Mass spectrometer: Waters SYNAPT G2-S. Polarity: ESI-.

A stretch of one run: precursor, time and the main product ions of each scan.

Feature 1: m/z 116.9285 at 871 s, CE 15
71.6499:18 86.2179:20 99.9235:100 116.9292:72

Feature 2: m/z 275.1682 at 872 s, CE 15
76.9737:2 79.9573:11 96.9648:5 116.9954:2 119.9880:7 121.9857:2 140.9975:2 156.9949:2 245.0028:3 275.1682:100

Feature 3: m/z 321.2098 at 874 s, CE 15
79.9575:3 96.9613:2 116.9280:1 178.9944:3 180.9922:1 182.0621:2 183.0130:3 216.9858:2 247.8328:1 321.2097:100

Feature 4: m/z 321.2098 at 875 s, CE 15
79.9559:2 96.9602:6 178.9922:4 199.0024:8 199.1738:3 207.0168:2 216.9885:2 218.0276:1 230.9781:2 321.2097:100

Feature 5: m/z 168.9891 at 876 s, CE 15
70.9306:23 88.9299:31 89.0619:23 94.1195:23 110.0990:39 128.1705:32 129.0314:31 140.0259:30 148.1076:100 168.9899:46

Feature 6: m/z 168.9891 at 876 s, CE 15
122.7481:100

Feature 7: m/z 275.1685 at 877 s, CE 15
51.0173:1 79.9577:5 112.0023:1 117.0858:1 119.9893:9 121.9846:2 145.0266:2 177.0559:1 233.1529:1 275.1689:100

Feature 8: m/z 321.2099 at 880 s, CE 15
79.9577:3 96.9622:2 178.9931:3 179.0130:2 199.1717:1 239.0130:2 241.0294:1 244.0566:2 284.0876:2 321.2102:100

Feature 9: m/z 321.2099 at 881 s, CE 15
79.9584:3 96.9586:4 172.0705:2 178.9935:4 197.0031:2 198.9989:3 239.0101:3 240.9924:2 252.9844:2 321.2099:100

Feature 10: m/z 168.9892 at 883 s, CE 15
105.4638:49 168.9867:100

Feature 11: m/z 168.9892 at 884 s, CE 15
76.4010:83 83.9324:100

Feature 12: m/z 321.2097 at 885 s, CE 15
79.9576:2 178.9915:5 183.0108:2 183.1425:2 197.0292:2 198.9992:4 216.9872:2 275.1691:2 317.2266:2 321.2090:100

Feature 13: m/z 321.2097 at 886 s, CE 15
79.9569:5 96.9625:3 178.9928:4 181.1300:2 183.0115:5 198.9988:6 207.0700:3 244.0568:4 275.1701:2 321.2086:100

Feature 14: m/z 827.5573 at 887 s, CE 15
255.2323:49 303.2327:74 304.2355:16 305.2467:18 766.5339:100 767.5380:67 768.5392:35 768.5540:17 769.5470:13 827.5595:30

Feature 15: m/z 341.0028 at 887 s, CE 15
97.9979:7 142.9891:10 192.9892:78 193.9931:19 216.9893:82 236.9966:11 256.9988:27 275.1673:100 276.1692:7 276.1764:10

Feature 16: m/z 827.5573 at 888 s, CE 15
255.2325:34 256.2361:10 303.2319:64 304.2350:20 305.2472:13 766.5344:100 767.5382:61 768.5463:37 769.5529:7 827.5555:18

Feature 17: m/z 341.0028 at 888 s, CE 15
142.9962:9 192.9892:71 193.9923:16 206.8979:10 216.9893:86 237.9972:6 257.0019:95 275.1675:100 276.1693:13 302.9826:8

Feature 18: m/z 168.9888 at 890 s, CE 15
129.0165:100 148.0024:58

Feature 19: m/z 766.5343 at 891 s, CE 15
255.2328:50 256.2346:12 279.2321:13 280.2333:6 281.2475:5 303.2317:99 304.2365:27 305.2503:7 480.3170:5 766.5327:100

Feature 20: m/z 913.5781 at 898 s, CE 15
257.1542:6 277.1798:7 389.2321:5 605.3831:4 606.3840:2 607.3986:6 608.4011:2 697.4249:5 698.4363:2 913.5785:100

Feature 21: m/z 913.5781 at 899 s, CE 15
257.1540:7 277.1798:13 389.2313:8 479.2641:4 605.3838:4 607.3969:13 608.4020:4 697.4293:11 698.4285:5 913.5782:100

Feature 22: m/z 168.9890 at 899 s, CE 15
63.3236:50 74.3456:47 100.0005:100

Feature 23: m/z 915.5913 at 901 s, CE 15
205.1611:3 277.1806:11 389.2331:7 390.2337:3 607.3978:15 608.4001:7 655.4175:6 697.4274:16 698.4296:5 915.5902:100

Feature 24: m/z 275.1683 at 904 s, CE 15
79.9571:6 80.9662:8 111.0102:2 119.9890:8 130.9925:1 132.9949:2 140.0171:2 211.7713:2 217.1209:1 275.1683:100

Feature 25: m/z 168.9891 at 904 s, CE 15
167.0640:100

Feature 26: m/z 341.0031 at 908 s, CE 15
116.9972:14 142.9939:9 166.9915:14 192.9896:65 216.9890:100 236.9937:19 257.0000:54 275.1653:21 277.0074:8 297.2408:7

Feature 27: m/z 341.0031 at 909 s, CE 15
142.9940:10 166.9907:11 192.9893:79 216.9895:100 217.9916:6 236.9935:9 237.0006:6 257.0019:26 275.1671:17 300.9943:6

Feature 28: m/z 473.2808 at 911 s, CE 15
205.1595:14 206.1639:2 441.2139:1 441.7287:1 443.2300:1 457.2494:12 458.2545:5 459.2534:1 460.2669:1 473.2812:100

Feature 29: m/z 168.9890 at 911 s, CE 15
105.9435:39 168.9865:100

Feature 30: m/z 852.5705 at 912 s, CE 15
281.2479:21 282.2499:8 303.2318:53 304.2353:17 329.2483:13 791.5375:25 792.5473:100 793.5513:58 794.5578:20 852.5688:44

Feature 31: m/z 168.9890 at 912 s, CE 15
136.0038:100 152.9125:44

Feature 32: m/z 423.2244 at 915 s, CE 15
80.9656:79 132.9599:15 183.0141:13 211.0014:11 254.2255:9 277.1657:11 278.9847:23 342.9824:12 355.2038:9 423.2211:100

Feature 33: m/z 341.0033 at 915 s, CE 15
142.9910:11 166.9889:7 166.9944:8 192.9888:52 216.9891:100 235.1005:9 236.9918:13 257.0008:64 264.0572:9 275.1678:21

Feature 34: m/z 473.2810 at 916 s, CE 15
205.1593:18 206.1636:4 267.1146:1 387.2778:2 392.8556:1 457.2485:14 458.2506:4 459.2543:2 465.9981:1 473.2800:100

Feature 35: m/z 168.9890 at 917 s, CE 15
60.8153:33 63.1107:30 128.9562:35 132.9912:35 168.9918:100

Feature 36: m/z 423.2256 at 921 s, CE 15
80.9646:18 129.1271:5 278.9879:10 293.0870:6 298.9916:5 339.1642:8 361.3488:6 364.9803:6 379.3219:5 423.2224:100

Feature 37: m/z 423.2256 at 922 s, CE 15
80.9650:14 82.9598:4 100.9354:5 263.0257:4 281.0772:5 315.9915:4 339.9709:4 354.2035:9 359.9880:4 423.2254:100

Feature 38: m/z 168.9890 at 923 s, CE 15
89.5017:75 129.0183:100 150.0461:61

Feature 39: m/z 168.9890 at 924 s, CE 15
84.0004:100

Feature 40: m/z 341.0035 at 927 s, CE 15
142.9931:7 166.9934:10 192.9888:64 206.8982:9 216.9888:100 217.9939:5 256.9931:6 257.0023:44 275.1671:10 327.7262:5

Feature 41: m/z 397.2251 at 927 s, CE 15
96.9603:7 118.9931:9 162.9819:7 168.9904:6 182.9982:2 263.9964:1 297.1046:1 345.0795:1 351.2091:1 397.2243:100

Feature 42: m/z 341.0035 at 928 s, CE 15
142.9929:6 192.9892:93 216.9893:100 217.2143:6 217.9940:8 236.9974:27 246.9936:6 256.9998:53 258.0060:6 275.1693:15

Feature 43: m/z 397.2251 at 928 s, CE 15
60.9885:3 96.9597:4 118.9929:17 119.0835:2 162.9822:12 168.9892:13 204.9690:3 212.9783:5 254.9664:2 397.2252:100

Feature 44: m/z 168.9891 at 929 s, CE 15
75.4259:51 99.0071:43 119.8709:100

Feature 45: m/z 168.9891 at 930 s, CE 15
127.9946:62 168.9896:100

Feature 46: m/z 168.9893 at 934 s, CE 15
56.4943:100

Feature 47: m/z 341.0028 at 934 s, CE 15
98.9393:13 139.9101:13 142.9905:18 162.9059:10 166.9895:19 192.9892:66 216.9902:100 236.9944:18 257.0016:80 324.0069:11

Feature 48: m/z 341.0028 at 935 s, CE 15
142.9928:7 159.0083:17 192.9736:8 192.9880:63 193.9935:18 216.9889:100 217.9918:17 233.0015:11 236.9938:18 257.0017:40

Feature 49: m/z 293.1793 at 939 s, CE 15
96.9600:23 159.8749:5 162.8633:7 162.8869:9 165.0201:8 183.0085:10 204.0921:7 204.8933:6 232.9826:7 293.1768:100

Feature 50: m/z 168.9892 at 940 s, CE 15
60.1487:52 64.4206:33 82.5660:67 83.9324:70 96.3327:35 107.2517:33 116.9953:41 129.0158:43 164.6960:100

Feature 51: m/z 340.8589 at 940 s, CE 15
102.9335:100 106.9265:10 118.8949:23 120.8888:10 146.9229:13 162.8844:10 168.9896:17 192.9895:13 206.8561:10 216.9904:16

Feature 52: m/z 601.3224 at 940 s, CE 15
152.9954:28 216.9453:10 241.0109:35 242.0173:26 243.0150:12 283.2647:73 284.2678:82 285.2679:10 304.9101:10 601.3235:100

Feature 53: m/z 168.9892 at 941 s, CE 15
105.5029:100

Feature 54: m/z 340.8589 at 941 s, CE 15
102.9344:100 104.9291:77 106.9280:18 118.8967:21 146.9229:35 146.9366:15 148.9168:21 168.9884:59 216.9909:59 275.1695:39

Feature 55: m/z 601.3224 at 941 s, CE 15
78.9589:9 152.9964:35 155.0002:7 241.0102:48 242.0152:7 283.2630:41 284.2676:65 285.2699:16 420.2611:6 601.3235:100

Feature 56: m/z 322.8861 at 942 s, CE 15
84.9604:8 104.9303:7 119.0508:26 130.9666:43 174.9552:10 183.0122:100 184.0148:8 234.8879:8 261.8444:10 278.0051:12

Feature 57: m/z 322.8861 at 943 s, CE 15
102.9351:26 118.9685:14 119.0517:15 130.9628:10 130.9670:11 146.9627:10 174.9563:12 183.0123:100 184.0140:10 197.0301:10

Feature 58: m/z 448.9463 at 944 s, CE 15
61.0883:11 168.9890:100 169.9907:9 174.9565:25 212.9793:55 301.0096:9 303.2020:9 349.9862:11 408.0087:12 409.1404:14

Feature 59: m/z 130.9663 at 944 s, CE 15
50.7970:57 62.0824:100 86.9493:64

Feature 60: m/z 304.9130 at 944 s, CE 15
86.9762:100 130.9653:73 146.9627:36 149.9166:28 170.9063:30 174.9575:59 196.9167:46 200.8941:30 214.8280:30 300.1257:52

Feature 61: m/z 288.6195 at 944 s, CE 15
79.9579:32 96.9595:61 103.9169:53 114.9915:30 132.9044:34 174.9556:41 176.8606:38 199.1128:100 209.8762:36 230.8328:30

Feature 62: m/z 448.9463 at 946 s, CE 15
164.9275:14 168.9905:100 174.9542:28 212.9811:61 213.0138:11 244.8108:16 271.8736:12 327.0226:15 340.7915:14 369.9405:18

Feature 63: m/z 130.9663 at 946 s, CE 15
55.6797:47 70.4467:100

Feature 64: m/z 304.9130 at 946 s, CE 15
70.9995:35 96.9592:35 130.9652:80 146.9599:38 158.9280:41 164.9963:62 174.9540:100 218.9836:49 230.8258:33 237.0375:61

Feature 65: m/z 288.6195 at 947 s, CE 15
79.9567:61 96.9605:100 118.9920:34 138.9095:32 138.9594:27 147.8944:52 155.9480:30 165.2049:25 208.8686:28 265.1564:26

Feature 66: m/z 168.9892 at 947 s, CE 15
89.1488:53 136.9353:100 137.8555:44

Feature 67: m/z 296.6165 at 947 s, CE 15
81.9532:28 96.9386:27 96.9595:100 106.9281:26 168.9886:28 178.9350:36 183.0124:41 188.1353:38 206.0054:47 250.0282:38

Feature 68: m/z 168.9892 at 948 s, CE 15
79.9576:100 129.0153:86 132.9249:73

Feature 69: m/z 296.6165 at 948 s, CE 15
96.9586:100 96.9621:22 103.9759:28 152.9763:37 168.9908:47 204.8347:31 225.9029:24 226.1062:32 233.8329:37 235.1732:24

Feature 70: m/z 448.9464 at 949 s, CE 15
60.9884:7 168.9896:100 169.9919:4 198.9035:8 212.9795:30 224.0039:4 228.8642:12 247.8374:9 254.9679:20 325.0036:7

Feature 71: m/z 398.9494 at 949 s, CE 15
118.9920:94 118.9969:17 160.9814:19 162.9831:44 168.9879:100 197.0014:12 204.9704:58 212.9804:25 254.9683:13 285.8773:15

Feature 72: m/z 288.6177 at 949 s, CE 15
96.9603:71 101.9351:58 104.9711:93 108.9861:56 142.0275:84 168.9897:67 196.8996:58 206.7867:76 220.9056:56 260.0450:100

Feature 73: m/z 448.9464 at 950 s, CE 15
150.9166:5 160.0946:7 164.1188:11 168.9887:100 169.9943:13 198.9013:7 212.9747:7 212.9813:8 299.8271:5 381.2261:9

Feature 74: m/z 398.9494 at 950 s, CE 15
118.9918:33 148.9197:11 166.8694:23 168.9897:100 176.8583:10 212.9817:22 216.9868:10 218.9253:9 240.8134:19 338.0100:24

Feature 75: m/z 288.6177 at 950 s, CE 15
96.9584:39 96.9620:55 99.9254:34 106.9822:38 124.0154:100 172.8796:84 207.8556:28 223.1322:83 235.1192:26

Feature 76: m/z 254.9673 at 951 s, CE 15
64.0248:54 119.1051:30 125.0309:14 126.8542:58 130.0057:17 150.1426:50 153.9545:100 227.1139:13 248.0685:16 253.2533:13

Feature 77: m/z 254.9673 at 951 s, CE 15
67.0687:100 100.1025:88 138.9662:19 139.1695:21 141.0932:40 154.9922:22 166.9637:27 221.8610:36 249.1854:31

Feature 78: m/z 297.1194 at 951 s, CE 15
72.0918:100 75.0546:43 100.0107:20 100.8640:78 107.0638:29 193.0254:23 266.7462:68 276.0437:21 285.2481:21 297.1179:21

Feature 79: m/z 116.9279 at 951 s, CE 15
51.9550:100

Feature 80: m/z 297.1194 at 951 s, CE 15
96.9612:100 158.9316:18 168.9390:31 168.9923:18 186.9378:18 190.8528:18 237.0350:18 243.1110:25 272.9073:23 297.1187:30

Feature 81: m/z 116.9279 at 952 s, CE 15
51.8147:89 51.8497:26 80.2561:100 99.9225:32 116.9289:32

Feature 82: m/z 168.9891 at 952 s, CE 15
53.9649:100 80.9541:53 102.0962:84 134.9575:59 161.8049:44

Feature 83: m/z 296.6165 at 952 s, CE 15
96.9594:100 98.9532:21 124.0070:18 148.9037:29 154.9748:20 168.9894:22 183.0096:36 197.0261:19 231.2935:32 259.1039:23

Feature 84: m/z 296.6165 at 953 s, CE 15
96.9597:100 118.9934:78 124.0081:16 144.9974:41 160.9258:20 167.8599:30 168.9903:54 215.0127:30 234.8313:18 241.1633:39

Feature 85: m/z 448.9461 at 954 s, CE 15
95.9426:40 164.8461:33 168.9887:56 177.1318:28 194.0769:55 221.0134:42 224.2560:42 234.1522:100 284.7063:84 427.6665:73

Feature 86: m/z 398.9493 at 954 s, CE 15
76.9574:13 118.9919:94 162.9827:45 163.9883:19 168.9897:100 214.9903:14 254.9622:12 257.0045:11 284.8001:13 384.7725:12

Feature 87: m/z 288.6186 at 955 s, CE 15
96.9613:69 106.9803:87 118.9948:54 203.0367:46 208.8646:100 210.8487:46 224.9702:48 228.9951:66 235.1440:100 274.8771:48

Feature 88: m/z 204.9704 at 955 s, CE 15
100.1884:71 133.5283:38 140.9404:100 140.9592:60

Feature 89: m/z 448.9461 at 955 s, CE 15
60.9876:5 160.9802:8 162.9836:12 168.9889:100 169.2046:7 169.9927:7 192.9290:6 212.9783:23 254.9679:8 332.1430:6

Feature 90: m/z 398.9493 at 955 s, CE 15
78.9590:10 118.9926:100 132.9054:8 142.1103:7 162.9824:57 168.9898:35 212.9800:7 249.8131:8 286.8462:10 339.1833:9

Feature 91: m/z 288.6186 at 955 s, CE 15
79.9599:8 95.9504:9 96.9601:100 97.0896:18 100.9332:17 153.0269:24 162.0323:12 176.8647:10 226.8794:13 252.8604:9

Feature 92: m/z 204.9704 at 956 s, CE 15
80.2644:61 118.9924:67 134.8935:42 168.8616:100

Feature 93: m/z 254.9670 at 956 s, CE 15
54.0669:100 78.0209:15 97.8996:86 163.8064:16 164.0487:11 171.9945:34 198.9977:11 206.2622:11 241.7694:32 242.8812:63

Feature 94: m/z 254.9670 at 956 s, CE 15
81.9500:82 101.9505:70 136.9509:57 138.9671:93 151.8661:45 162.0178:61 166.9594:100 208.1851:43

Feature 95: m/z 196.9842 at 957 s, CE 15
54.9496:55 65.0704:43 89.9396:12 128.0057:49 129.0223:12 152.1565:30 163.8129:17 177.1586:18 184.0824:49 189.0781:100

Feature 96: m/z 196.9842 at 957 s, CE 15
97.7433:54 103.3970:48 109.1633:45 109.3507:64 112.1443:100 144.6371:48 179.8611:55 185.4157:58

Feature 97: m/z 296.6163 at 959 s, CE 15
60.9882:18 66.8923:26 95.9522:18 96.9602:100 126.0022:29 141.9726:16 159.9814:15 184.0205:19 234.0905:21 279.0529:26

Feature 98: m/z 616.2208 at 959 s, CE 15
79.9566:4 344.7582:4 357.0865:3 381.0694:3 493.0411:3 496.2713:42 497.2726:10 499.3963:4 547.2876:6 616.2194:100

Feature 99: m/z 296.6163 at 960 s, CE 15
96.9604:100 106.9800:58 152.1113:25 173.0036:30 182.9537:26 227.2871:22 234.8378:22 244.1140:33 256.2646:26 278.7799:17

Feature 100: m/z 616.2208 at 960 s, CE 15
229.8775:4 254.8596:4 330.8402:5 364.6683:5 496.2714:31 497.2713:17 498.2710:9 531.7675:5 590.0622:5 616.2183:100

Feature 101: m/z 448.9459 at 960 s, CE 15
73.9172:100 80.8683:54 106.1351:39 168.9887:97 253.1071:25 254.9667:35 274.9712:26 305.9106:21 383.9281:26 420.1041:24

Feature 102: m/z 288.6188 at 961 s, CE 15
79.9578:100 96.9582:38 100.9309:20 106.9815:48 146.9016:36 159.8903:25 175.9893:24 208.8637:64 226.8507:18

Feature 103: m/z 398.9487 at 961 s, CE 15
60.9864:12 118.9927:100 153.8937:12 162.9828:89 168.9895:65 168.9948:15 204.9692:14 205.9736:13 212.9760:21 216.9916:14

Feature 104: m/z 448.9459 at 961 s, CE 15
118.9923:10 162.9825:9 168.9889:100 178.9497:11 197.0269:12 212.9786:10 216.1951:21 254.9681:19 265.9937:12 269.0114:15

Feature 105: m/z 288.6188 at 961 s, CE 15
72.9005:51 96.9581:46 114.9874:100 124.0074:69 198.9249:49 201.9207:48 208.8686:80 223.0211:24 231.1469:32 250.9948:27

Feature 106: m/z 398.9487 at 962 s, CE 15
118.9927:100 148.9192:17 150.9852:13 162.8705:16 168.9892:64 204.9720:57 212.9765:13 215.9036:15 234.9988:17 331.1167:22

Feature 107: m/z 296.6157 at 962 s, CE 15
68.9984:73 96.9597:100 99.9625:42 111.9061:65 145.1254:38 155.0853:28 178.8927:30 204.2274:25 254.3050:23 293.7837:27

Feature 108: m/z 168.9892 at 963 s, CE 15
66.8311:100 148.9010:23

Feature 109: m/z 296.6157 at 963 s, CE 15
96.9596:67 97.1053:15 98.9573:30 118.9925:10 124.0074:100 134.9882:11 196.9055:23 235.2917:10 264.7645:18 278.8162:10

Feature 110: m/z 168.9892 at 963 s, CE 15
132.9261:100

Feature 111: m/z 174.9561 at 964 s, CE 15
156.9034:100

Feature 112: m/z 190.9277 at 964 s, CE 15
102.9480:52 147.8901:76 160.3377:100 172.6669:62

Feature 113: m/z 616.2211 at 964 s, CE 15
174.9554:2 317.7659:2 392.7067:3 496.2688:34 497.2617:7 497.2751:9 499.2843:4 527.5259:3 552.8547:2 616.2193:100

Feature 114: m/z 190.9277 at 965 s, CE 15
99.9275:76 148.9016:100 152.9944:41 159.8939:68 166.9075:100

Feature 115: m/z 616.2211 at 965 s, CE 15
102.9484:2 260.9156:2 378.7709:2 496.2713:24 497.2739:6 498.2769:6 504.0190:2 515.9067:2 526.6044:2 616.2217:100

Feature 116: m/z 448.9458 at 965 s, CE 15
127.9476:27 168.9890:100 184.2008:13 212.9783:48 255.2523:14 281.2456:19 314.6852:20 330.7009:14 368.6736:15 395.3134:19

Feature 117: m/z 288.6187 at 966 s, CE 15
84.9871:18 96.9592:16 100.9354:16 124.0068:100 208.8701:25 226.8776:16 227.8741:20 239.8731:18 244.0608:19 278.0977:21

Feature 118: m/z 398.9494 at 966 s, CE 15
104.9298:28 118.9923:72 150.9155:20 162.9845:33 164.8501:21 168.9882:100 223.8401:19 255.2332:17 270.2049:26 279.2072:47
